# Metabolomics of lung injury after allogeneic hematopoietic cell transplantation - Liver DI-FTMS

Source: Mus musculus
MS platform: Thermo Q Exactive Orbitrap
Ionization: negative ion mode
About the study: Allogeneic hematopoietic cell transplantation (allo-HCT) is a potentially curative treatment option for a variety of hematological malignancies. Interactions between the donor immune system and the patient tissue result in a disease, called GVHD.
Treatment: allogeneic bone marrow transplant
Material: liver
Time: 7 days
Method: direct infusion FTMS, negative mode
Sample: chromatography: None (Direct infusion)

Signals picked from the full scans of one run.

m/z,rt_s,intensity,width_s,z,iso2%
632.503,246,7.2e4,92,-,-
947.713,252,7.1e4,97,-,-
683.596,252,6.4e4,38,-,-
871.727,257,8.7e4,135,-,-
1422.697,257,7.2e4,102,-,-
821.568,263,8.5e5,259,-,-
899.749,263,3.9e5,194,-,-
919.745,263,2.7e5,205,-,-
899.740,263,2.3e5,162,-,-
919.754,263,1.9e5,199,-,-
903.754,263,1.4e5,205,-,-
939.723,263,1.1e5,183,-,-
942.733,263,1.1e5,183,-,-
854.597,263,1.0e5,81,-,-
925.710,263,9.0e4,183,-,-
924.716,263,8.9e4,102,-,-
921.329,263,8.8e4,113,-,-
943.736,268,1.1e5,167,-,-
866.702,268,1.0e5,210,-,-
873.733,268,9.5e4,65,-,-
926.723,268,8.9e4,156,-,-
871.720,268,8.4e4,172,-,-
216.082,273,8.6e5,102,1,-
1484.799,279,2.4e5,38,-,-
1384.804,279,1.5e5,54,-,-
251.166,279,9.8e4,75,-,-
774.567,279,7.7e4,27,-,-
914.711,284,2.7e5,65,-,-
907.776,284,1.8e5,210,1,-
651.477,284,9.4e4,226,-,-
863.692,284,9.1e4,189,-,-
629.484,284,8.1e4,156,-,-
927.726,284,7.7e4,75,-,-
809.590,284,7.4e4,32,-,-
1118.824,290,1.5e5,70,-,-
653.493,290,1.0e5,264,-,-
924.709,290,7.7e4,178,-,-
917.738,295,4.8e5,205,1,87
679.509,295,9.0e4,215,-,-
937.707,295,8.3e4,162,-,-
849.663,295,8.1e4,81,-,-
656.503,295,7.9e4,183,-,-
1487.696,295,6.7e4,22,-,-
196.843,295,6.2e4,43,-,-
793.537,300,1.1e6,145,-,-
891.723,300,9.6e5,199,1,80
817.537,300,8.8e5,54,-,-
821.550,300,5.8e5,253,-,-
868.564,300,5.6e5,140,-,-
897.743,300,5.0e5,183,1,83
825.581,300,4.0e5,248,-,-
850.584,300,2.8e5,205,1,-
827.588,300,2.3e5,22,-,-
828.591,300,2.2e5,237,1,42
804.575,300,1.8e5,86,1,-
906.773,300,1.7e5,92,-,-
921.744,300,1.5e5,232,-,-
920.758,300,1.4e5,199,1,-
865.707,300,1.2e5,75,1,95
868.717,300,1.2e5,194,-,-
869.721,300,1.2e5,151,1,-
803.561,300,1.0e5,242,-,-
941.721,300,9.9e4,124,-,-
864.695,300,9.9e4,172,-,-
874.737,300,9.6e4,124,1,-
940.726,300,9.5e4,75,1,-
872.731,300,9.3e4,71,-,-
901.497,300,9.3e4,27,-,-
824.499,300,9.3e4,48,-,-
804.582,300,8.8e4,65,-,-
832.605,300,8.3e4,183,-,-
831.601,300,8.0e4,22,-,-
654.496,300,8.0e4,32,-,-
836.618,300,7.8e4,124,-,-
1385.797,300,7.7e4,27,1,-
925.719,300,7.4e4,38,-,-
1084.814,300,7.3e4,27,-,-
892.726,306,8.8e5,48,1,101
889.707,306,8.3e5,92,1,56
896.740,306,6.0e5,194,1,82
915.723,306,5.8e5,199,1,54
895.727,306,4.5e5,199,-,-
920.749,306,3.9e5,194,1,44
918.734,306,3.8e5,162,-,-
1350.793,306,3.4e5,43,1,29
1284.801,306,3.3e5,60,1,43
913.707,306,3.3e5,199,1,40
1450.787,306,3.2e5,38,1,27
921.752,306,3.0e5,194,1,47
901.756,306,2.8e5,205,1,75
902.760,306,2.4e5,205,1,79
1550.780,306,2.3e5,38,-,-
1184.807,306,2.2e5,82,-,-
1516.779,306,2.1e5,38,-,-
887.692,306,2.0e5,205,1,-
905.770,306,1.8e5,194,1,-
1250.799,306,1.7e5,70,-,-
874.492,306,1.7e5,38,1,-
902.523,306,1.7e5,38,1,70
878.523,306,1.6e5,38,-,-
907.781,306,1.6e5,38,1,54
898.492,306,1.4e5,70,1,-
854.504,306,1.4e5,70,1,60
1416.785,306,1.3e5,75,-,-
874.584,306,1.3e5,259,1,72
825.554,306,1.2e5,205,-,-
902.504,306,1.2e5,59,-,-
880.519,306,1.2e5,54,-,-
878.505,306,1.1e5,65,-,-
904.340,306,1.1e5,226,-,-
925.768,306,1.1e5,38,-,-
911.692,306,1.1e5,194,1,-
853.577,306,9.7e4,221,1,-
923.713,306,9.5e4,167,-,-
854.598,306,9.2e4,22,1,-
938.711,306,9.1e4,135,-,-
921.697,306,9.1e4,189,-,-
926.723,306,8.5e4,32,-,-
820.468,306,7.8e4,22,-,-
834.611,306,7.8e4,145,-,-
877.496,306,6.6e4,22,-,-
202.079,311,6.0e6,48,-,-
850.492,311,1.9e5,38,1,73
202.079,345,5.2e6,33,-,-
473.283,345,1.3e6,151,-,-
465.305,345,4.5e5,151,-,-
325.185,345,2.3e5,146,-,-
772.543,345,1.2e5,184,-,-
265.148,345,9.0e4,27,-,-
774.549,345,7.6e4,151,-,-
202.079,350,5.2e6,33,-,-
765.520,350,8.2e5,189,1,55
764.516,350,5.4e5,189,-,-
767.544,350,5.1e5,189,-,-
897.737,350,3.1e5,86,-,-
770.536,350,2.9e5,44,-,-
897.733,350,2.2e5,49,-,-
770.554,350,1.7e5,189,-,-
722.514,350,1.2e5,173,-,-
835.534,350,8.3e4,167,-,-
744.530,350,7.9e4,151,-,-
869.719,350,7.7e4,27,-,-
923.767,350,7.1e4,54,-,-
826.583,356,2.5e5,194,1,-
319.241,356,1.8e5,173,-,-
771.557,356,1.3e5,189,-,-
829.592,356,1.3e5,65,1,-
874.584,356,1.0e5,92,-,-
814.518,356,7.9e4,130,-,-
822.580,356,6.4e4,54,-,-
889.707,361,4.8e5,27,-,-
1218.818,361,3.4e5,38,-,-
769.533,361,2.9e5,184,-,-
1384.804,361,2.3e5,32,-,-
791.544,361,2.2e5,189,-,-
793.551,361,2.0e5,194,-,-
773.546,361,1.1e5,178,-,-
714.509,361,1.0e5,178,1,-
921.761,361,6.4e4,38,-,-
216.082,366,8.9e5,190,-,-
768.547,366,2.9e5,194,-,-
810.530,366,1.7e5,189,1,41
741.520,366,1.6e5,189,-,-
918.723,366,1.4e5,162,-,-
742.523,366,1.2e5,189,1,-
853.593,366,1.2e5,76,-,-
869.559,366,1.0e5,189,-,-
857.520,366,9.9e4,146,-,-
416.962,366,9.5e4,211,-,-
774.567,366,8.9e4,151,-,-
876.591,366,7.7e4,49,-,-
854.580,366,6.4e4,54,-,-
836.618,366,6.1e4,71,-,-
883.536,366,6.0e4,38,-,-
1404.802,372,2.9e6,184,1,28
1138.822,372,1.7e6,178,-,-
1504.795,372,1.7e6,178,-,-
885.551,372,1.2e6,178,1,41
766.541,372,1.0e6,189,-,-
793.536,372,9.1e5,65,-,-
762.509,372,9.1e5,189,1,-
1104.820,372,7.2e5,184,1,31
1518.799,372,6.9e5,167,1,-
1552.801,372,5.0e5,172,-,-
1584.792,372,4.9e5,156,1,26
888.562,372,4.8e5,178,1,-
740.548,372,3.4e5,167,1,52
891.572,372,3.0e5,178,1,67
897.740,372,3.0e5,145,-,-
916.726,372,2.9e5,81,-,-
886.847,372,2.4e5,167,-,-
850.566,372,1.4e5,87,-,-
1284.810,372,1.2e5,119,-,-
1171.815,372,1.2e5,172,-,-
1439.792,372,1.2e5,162,-,-
736.521,372,1.1e5,162,-,-
331.150,372,1.0e5,151,-,-
1422.697,372,9.4e4,178,-,-
653.493,372,9.2e4,194,-,-
651.477,372,8.9e4,189,-,-
849.664,372,6.6e4,92,-,-
866.702,372,6.4e4,54,-,-
847.584,372,5.9e4,54,-,-
202.079,377,5.5e6,43,-,-
1304.808,377,3.7e6,184,-,-
1370.799,377,3.1e6,184,1,28
1204.814,377,2.8e6,184,-,-
1470.794,377,2.7e6,184,-,-
1270.806,377,2.1e6,184,-,-
1536.785,377,1.5e6,183,1,29
1338.810,377,1.4e6,184,1,-
1336.798,377,8.5e5,184,1,-
1206.811,377,8.4e5,184,1,-
1418.806,377,6.2e5,167,1,-
1272.803,377,6.0e5,184,-,-
1318.812,377,5.3e5,141,-,-
1239.819,377,4.7e5,172,-,-
1038.828,377,4.6e5,178,-,-
1484.799,377,3.5e5,135,1,54
1186.828,377,3.3e5,173,-,-
1586.686,377,3.1e5,189,-,-
1420.701,377,3.0e5,189,-,-
738.509,377,2.9e5,189,-,-
1307.808,377,2.8e5,178,-,-
1386.815,377,2.5e5,172,1,-
790.504,377,2.4e5,157,1,64
769.551,377,2.4e5,189,-,-
952.838,377,2.4e5,167,-,-
771.539,377,2.2e5,184,-,-
1439.807,377,1.8e5,172,-,-
789.529,377,1.7e5,189,-,-
1453.811,377,1.7e5,167,-,-
792.547,377,1.7e5,189,-,-
1353.817,377,1.6e5,172,-,-
794.518,377,1.6e5,162,1,73
737.580,377,1.5e5,189,1,-
1507.796,377,1.5e5,172,-,-
895.585,377,1.4e5,162,1,63
715.614,377,1.4e5,194,1,-
834.531,377,1.3e5,184,-,-
972.837,377,1.1e5,156,-,-
828.564,377,1.1e5,189,-,-
798.531,377,1.0e5,146,-,-
766.504,377,9.8e4,141,-,-
1588.683,377,9.7e4,167,-,-
906.772,377,9.6e4,86,-,-
682.592,377,9.6e4,194,-,-
924.760,377,8.9e4,54,-,-
1074.827,377,8.8e4,162,-,-
773.564,377,8.7e4,178,-,-
1287.825,377,7.8e4,102,-,-
1448.971,377,7.6e4,124,-,-
745.533,377,7.1e4,146,-,-
1441.804,377,7.1e4,54,-,-
864.695,377,6.9e4,65,-,-
745.551,377,6.7e4,76,-,-
924.714,377,6.5e4,54,-,-
837.541,377,6.4e4,49,-,-
1086.834,383,3.3e5,173,-,-
850.582,383,2.1e5,108,-,-
1573.788,383,1.8e5,178,-,-
829.594,383,1.5e5,97,1,-
1442.725,383,1.3e5,178,-,-
291.210,383,1.3e5,167,-,-
466.308,383,1.1e5,146,-,-
771.520,383,8.6e4,54,-,-
1053.835,383,8.6e4,108,-,-
920.848,383,7.1e4,43,-,-
629.493,383,7.0e4,97,-,-
909.783,383,6.3e4,60,-,-
656.503,383,6.2e4,75,-,-
235.171,388,1.8e5,129,-,-
740.516,388,1.3e5,189,-,-
329.153,393,3.6e5,167,-,-
217.066,393,2.0e5,206,-,-
852.845,393,7.8e4,157,-,-
196.843,393,7.5e4,59,-,-
1052.832,399,3.6e5,173,-,-
474.287,399,3.1e5,151,-,-
1118.824,399,2.1e5,129,-,-
1040.825,399,1.4e5,173,-,-
860.530,399,7.8e4,124,-,-
410.222,399,7.8e4,102,-,-
869.719,399,7.7e4,43,-,-
834.611,399,6.3e4,65,-,-
1238.816,404,2.2e6,178,-,-
1436.792,404,1.4e6,183,-,-
1471.797,404,7.2e5,183,-,-
1352.813,404,6.2e5,178,-,-
1152.826,404,5.4e5,173,1,-
1505.799,404,5.1e5,178,1,-
1340.807,404,3.9e5,178,-,-
1139.825,404,3.4e5,178,-,-
790.541,404,3.2e5,194,-,-
793.514,404,2.1e5,162,-,-
1273.806,404,1.7e5,178,-,-
1452.690,404,1.6e5,189,-,-
894.582,404,1.5e5,178,-,-
1476.727,404,1.2e5,172,-,-
854.598,404,9.1e4,130,-,-
1219.821,404,8.9e4,162,-,-
1568.775,404,8.4e4,124,-,-
1539.801,404,8.1e4,129,-,-
1387.702,404,6.4e4,38,-,-
1570.787,410,1.9e6,183,1,-
1305.811,410,8.1e5,184,1,-
1452.807,410,6.0e5,167,-,-
1205.817,410,5.9e5,184,-,-
1140.819,410,5.1e5,173,-,-
1286.822,410,3.3e5,172,-,-
1373.800,410,2.3e5,183,-,-
1236.804,410,1.8e5,178,-,-
1542.719,410,1.4e5,189,-,-
1539.786,410,1.3e5,183,1,-
786.853,410,1.1e5,151,-,-
853.593,410,1.0e5,65,-,-
1254.715,410,9.9e4,183,-,-
1224.820,410,9.6e4,162,-,-
1590.794,410,9.4e4,167,-,-
220.147,410,8.9e4,189,-,-
740.525,410,8.7e4,178,-,-
216.080,410,7.8e4,163,-,-
924.760,410,7.5e4,48,-,-
939.723,410,7.4e4,92,-,-
1421.704,410,6.9e4,97,-,-
943.736,410,6.7e4,70,-,-
717.519,410,6.6e4,75,-,-
1438.804,415,6.3e5,178,-,-
1240.813,415,6.0e5,178,1,-
1252.820,415,5.9e5,178,1,-
1170.812,415,5.3e5,178,-,-
293.176,415,3.8e5,167,-,-
986.840,415,3.0e5,173,-,-
770.536,415,2.5e5,59,-,-
890.568,415,2.5e5,184,-,-
1440.800,415,1.9e5,178,-,-
1172.809,415,1.6e5,184,-,-
1553.805,415,1.4e5,172,-,-
1319.815,415,1.3e5,162,-,-
1503.787,415,1.2e5,162,-,-
1376.733,415,9.4e4,167,-,-
1447.967,415,8.1e4,140,-,-
817.504,415,7.5e4,119,-,-
865.504,415,7.2e4,124,-,-
629.484,415,7.0e4,86,-,-
1004.826,415,6.9e4,119,-,-
1271.809,420,5.1e5,184,-,-
1324.814,420,1.3e5,172,-,-
1018.829,420,1.2e5,194,-,-
1286.704,420,1.1e5,167,-,-
1434.716,420,9.6e4,172,-,-
1039.832,420,9.2e4,156,-,-
1158.929,420,8.2e4,108,-,-
750.546,420,7.6e4,141,-,-
287.142,420,7.2e4,140,-,-
152.312,420,6.6e4,140,-,-
1490.800,426,9.9e4,167,-,-
850.580,431,2.0e5,113,-,-
914.711,431,1.7e5,135,-,-
1534.710,431,8.7e4,156,-,-
1290.812,431,6.2e4,54,-,-
202.079,436,5.7e6,129,1,-
1502.783,436,3.9e5,183,-,-
1437.795,436,3.6e5,183,-,-
1386.698,436,2.8e5,189,-,-
1072.830,436,2.7e5,173,-,-
1402.789,436,1.9e5,178,-,-
739.513,436,1.9e5,184,-,-
791.535,436,1.4e5,189,-,-
203.080,436,1.3e5,206,-,-
1141.822,436,1.2e5,156,-,-
1424.808,436,1.1e5,167,-,-
794.554,436,1.1e5,129,-,-
830.597,436,9.1e4,59,-,-
372.304,436,8.8e4,119,-,-
921.761,436,6.9e4,48,-,-
631.491,442,9.8e4,194,-,-
217.085,442,9.6e4,135,-,-
874.579,442,9.1e4,97,-,-
1487.696,442,8.8e4,145,1,-
869.720,442,7.8e4,43,1,-
236.106,447,1.5e5,157,-,-
328.968,447,1.4e5,194,-,-
772.561,453,1.1e5,189,-,-
1454.702,453,7.0e4,162,-,-
1554.681,453,7.0e4,140,-,-
793.536,458,8.3e5,65,-,-
1576.720,458,1.0e5,162,-,-
1472.790,463,7.5e5,183,1,-
1572.784,463,5.4e5,183,-,-
1438.789,463,3.9e5,183,-,-
1341.810,463,1.2e5,167,-,-
1500.708,463,1.1e5,162,-,-
1388.695,463,1.1e5,156,-,-
907.776,463,1.0e5,146,-,-
795.558,463,8.0e4,146,-,-
1587.689,463,7.9e4,168,-,-
1320.706,469,2.6e5,194,-,-
1338.795,469,2.1e5,178,-,-
1390.806,469,1.1e5,172,-,-
